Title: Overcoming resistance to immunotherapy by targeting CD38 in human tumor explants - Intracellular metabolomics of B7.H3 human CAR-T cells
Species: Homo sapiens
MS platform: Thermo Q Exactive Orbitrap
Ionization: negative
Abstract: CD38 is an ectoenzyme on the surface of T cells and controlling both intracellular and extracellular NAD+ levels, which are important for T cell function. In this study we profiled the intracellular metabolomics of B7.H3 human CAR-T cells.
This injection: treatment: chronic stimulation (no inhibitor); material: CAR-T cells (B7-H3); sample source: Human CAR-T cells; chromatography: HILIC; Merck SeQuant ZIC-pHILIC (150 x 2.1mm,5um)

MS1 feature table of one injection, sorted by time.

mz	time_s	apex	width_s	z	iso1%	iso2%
158.036	282	2.8e5	6	-	-	-
92.025	282	2.8e5	5	-	-	-
185.009	282	2.7e5	24	-	-	-
208.072	282	2.7e5	7	-	-	-
162.031	282	2.7e5	5	-	-	-
123.020	282	2.7e5	12	-	-	-
223.073	282	2.6e5	6	-	-	-
159.031	282	2.6e5	8	-	-	-
190.062	282	2.5e5	9	-	-	-
86.024	282	2.4e5	86	-	-	-
277.056	282	2.4e5	53	-	-	-
185.045	282	2.3e5	60	-	-	-
253.083	282	2.2e5	12	-	-	-
303.052	282	1.9e5	15	-	-	-
276.072	282	1.9e5	20	-	-	-
276.099	282	1.8e5	20	-	-	-
112.971	282	1.8e5	16	-	-	-
113.035	282	1.7e5	10	-	-	-
196.072	282	1.7e5	42	-	-	-
137.072	282	1.6e5	39	-	-	-
313.104	282	1.6e5	14	-	-	-
390.018	283	2.3e5	28	-	-	-
498.109	283	1.5e5	17	-	-	-
155.002	283	1.5e5	21	-	-	-
221.030	284	9.9e5	30	-	-	-
391.014	284	7.8e5	27	1	17	-
443.063	284	6.3e5	16	1	18	-
575.088	284	5.7e5	19	-	-	-
468.991	284	3.3e5	27	1	23	-
639.151	284	3.2e5	28	1	36	-
161.009	284	3.1e5	36	-	-	-
328.980	284	2.4e5	23	-	-	-
511.083	284	2.2e5	21	-	-	-
321.046	284	1.7e5	24	-	-	-
183.006	284	1.6e5	17	-	-	-
561.121	284	1.6e5	35	-	-	-
347.042	284	1.6e5	19	-	-	-
117.019	285	1.3e6	31	-	-	-
529.093	285	4.6e5	26	-	-	-
442.079	285	2.4e5	29	-	-	-
118.041	287	1.4e6	5	-	-	-
148.051	287	1.4e6	5	-	-	-
157.052	287	1.3e6	5	-	-	-
163.062	287	1.2e6	5	-	-	-
130.041	287	1.1e6	5	-	-	-
159.067	287	1.0e6	5	-	-	-
147.067	287	9.2e5	5	-	-	-
175.062	287	8.9e5	5	-	-	-
133.052	287	8.7e5	5	-	-	-
120.056	287	8.7e5	5	-	-	-
136.051	287	7.4e5	5	-	-	-
150.067	287	6.2e5	5	-	-	-
198.078	287	6.2e5	5	-	-	-
172.062	287	4.9e5	6	-	-	-
177.078	287	4.4e5	5	-	-	-
202.073	287	4.4e5	5	-	-	-
153.019	287	4.2e5	35	-	-	-
160.051	287	4.1e5	5	-	-	-
187.062	287	4.0e5	5	-	-	-
161.046	287	3.6e5	7	-	-	-
130.051	287	2.2e5	43	-	-	-
216.051	287	1.5e5	56	-	-	-
221.066	288	1.0e6	36	1	11	-
171.029	288	6.3e5	40	-	-	-
242.030	288	3.1e5	43	-	-	-
479.069	288	1.5e5	34	-	-	-
243.061	292	2.6e5	19	-	-	-
308.115	295	3.9e5	57	-	-	-
284.040	295	3.3e5	37	-	-	-
214.091	295	1.6e5	13	-	-	-
228.098	295	1.4e5	19	-	-	-
254.078	296	6.2e5	41	1	12	-
156.075	296	4.9e5	16	-	-	-
207.044	296	3.2e5	48	-	-	-
111.020	296	3.0e5	29	-	-	-
147.045	296	1.5e5	16	-	-	-
271.045	296	1.5e5	100	-	-	-
190.017	297	1.7e5	33	-	-	-
228.051	298	6.4e5	48	-	-	-
409.025	298	3.3e5	49	-	-	-
141.019	299	2.8e5	51	-	-	-
268.045	299	1.6e5	37	-	-	-
121.052	300	1.3e6	6	-	-	-
163.062	300	9.2e5	6	-	-	-
82.041	300	5.5e5	6	-	-	-
108.020	300	4.0e5	6	-	-	-
202.073	300	3.6e5	6	-	-	-
200.094	300	3.1e5	8	-	-	-
160.062	300	2.3e5	12	-	-	-
133.014	300	2.0e5	69	-	-	-
173.009	302	8.0e5	29	-	-	-
258.061	302	7.1e5	37	-	-	-
197.009	302	5.7e5	28	-	-	-
317.051	302	3.5e5	29	-	-	-
181.050	302	2.1e5	29	-	-	-
127.040	302	1.7e5	29	-	-	-
166.017	303	4.7e5	31	-	-	-
156.030	303	2.3e5	45	-	-	-
185.093	304	6.9e5	16	1	9	-
169.061	305	6.9e5	23	-	-	-
232.924	306	7.0e5	7	-	-	-
310.901	306	1.9e5	23	-	-	-
292.891	306	1.8e5	15	-	-	-
121.052	309	1.4e6	5	-	-	-
131.036	309	1.0e6	7	-	-	-
118.041	309	1.0e6	5	-	-	-
163.062	309	8.9e5	6	-	-	-
157.052	309	8.4e5	5	-	-	-
148.051	309	8.3e5	6	-	-	-
133.052	309	8.2e5	5	-	-	-
159.067	309	7.4e5	5	-	-	-
122.036	309	7.2e5	7	-	-	-
134.036	309	6.1e5	7	-	-	-
175.062	309	5.9e5	6	-	-	-
147.067	309	5.3e5	5	-	-	-
136.051	309	4.9e5	7	-	-	-
120.056	309	4.9e5	5	-	-	-
186.078	309	4.9e5	5	-	-	-
150.067	309	4.9e5	5	-	-	-
162.067	309	4.2e5	5	-	-	-
198.078	309	4.2e5	5	-	-	-
189.078	309	4.0e5	5	-	-	-
202.073	309	3.7e5	7	-	-	-
172.062	309	3.5e5	5	-	-	-
108.020	309	3.2e5	7	-	-	-
214.073	309	3.1e5	5	-	-	-
210.078	309	2.9e5	5	-	-	-
161.046	309	2.7e5	6	-	-	-
201.078	309	2.6e5	8	-	-	-
177.078	309	2.6e5	8	-	-	-
225.089	309	2.5e5	7	-	-	-
196.062	309	2.1e5	6	-	-	-
108.056	309	1.7e5	16	-	-	-
333.056	309	1.7e5	34	-	-	-
127.051	309	1.5e5	22	-	-	-
188.056	309	1.5e5	26	-	-	-
171.067	310	1.2e6	5	-	-	-
130.041	310	6.8e5	3	-	-	-
155.046	310	5.3e5	28	-	-	-
200.094	310	4.9e5	5	-	-	-
187.062	310	3.9e5	7	-	-	-
100.040	310	3.6e5	24	-	-	-
105.045	310	3.5e5	6	-	-	-
345.063	310	3.2e5	82	-	-	-
173.083	310	3.2e5	6	-	-	-
216.088	310	2.9e5	7	-	-	-
228.088	310	2.8e5	6	-	-	-
185.083	310	2.8e5	8	-	-	-
160.051	310	2.8e5	8	-	-	-
190.073	310	2.2e5	7	-	-	-
158.047	310	2.1e5	6	-	-	-
330.063	310	1.9e5	43	-	-	-
241.083	310	1.7e5	6	-	-	-
174.078	310	1.7e5	6	-	-	-
237.089	310	1.7e5	8	-	-	-
82.954	310	1.5e5	20	-	-	-
159.030	310	1.4e5	24	-	-	-
208.072	310	1.4e5	12	-	-	-
327.996	312	3.9e5	35	-	-	-
289.103	312	3.7e5	20	-	-	-
301.084	312	2.9e5	43	-	-	-
413.083	313	1.5e6	42	1	20	5
153.067	313	1.3e6	23	-	-	-
98.024	313	8.6e5	67	-	-	-
273.072	313	7.8e5	62	1	14	-
135.031	313	5.5e5	16	-	-	-
241.035	313	4.1e5	49	-	-	-
84.045	313	3.7e5	52	-	-	-
327.046	313	3.2e5	31	-	-	-
195.013	313	2.2e5	13	-	-	-
292.139	313	1.8e5	35	-	-	-
214.035	313	1.5e5	57	-	-	-
117.036	314	9.2e5	15	-	-	-
197.056	314	2.9e5	51	-	-	-
116.040	314	2.4e5	15	-	-	-
244.026	314	1.9e5	52	-	-	-
247.045	316	6.6e5	47	1	12	-
199.024	316	6.3e5	99	-	-	-
293.051	316	2.4e5	48	-	-	-
132.996	316	2.1e5	12	-	-	-
244.046	316	1.5e5	36	-	-	-
88.040	317	2.9e5	59	-	-	-
245.077	317	2.6e5	21	-	-	-
250.019	317	2.4e5	61	-	-	-
147.049	317	1.7e5	59	-	-	-
283.056	317	1.5e5	40	-	-	-
140.035	318	2.6e5	40	-	-	-
263.051	318	1.9e5	14	-	-	-
225.051	319	1.1e6	41	-	-	-
123.902	319	3.8e5	132	-	-	-
217.035	319	3.0e5	57	-	-	-
170.996	319	2.8e5	218	-	-	-
371.062	319	1.8e5	48	-	-	-
152.083	319	1.5e5	23	-	-	-
110.024	320	1.4e6	49	-	-	-
463.035	320	3.4e5	36	-	-	-
352.067	320	2.3e5	51	-	-	-
152.035	321	3.0e5	17	-	-	-
346.058	321	2.1e5	68	-	-	-
299.040	321	1.9e5	40	-	-	-
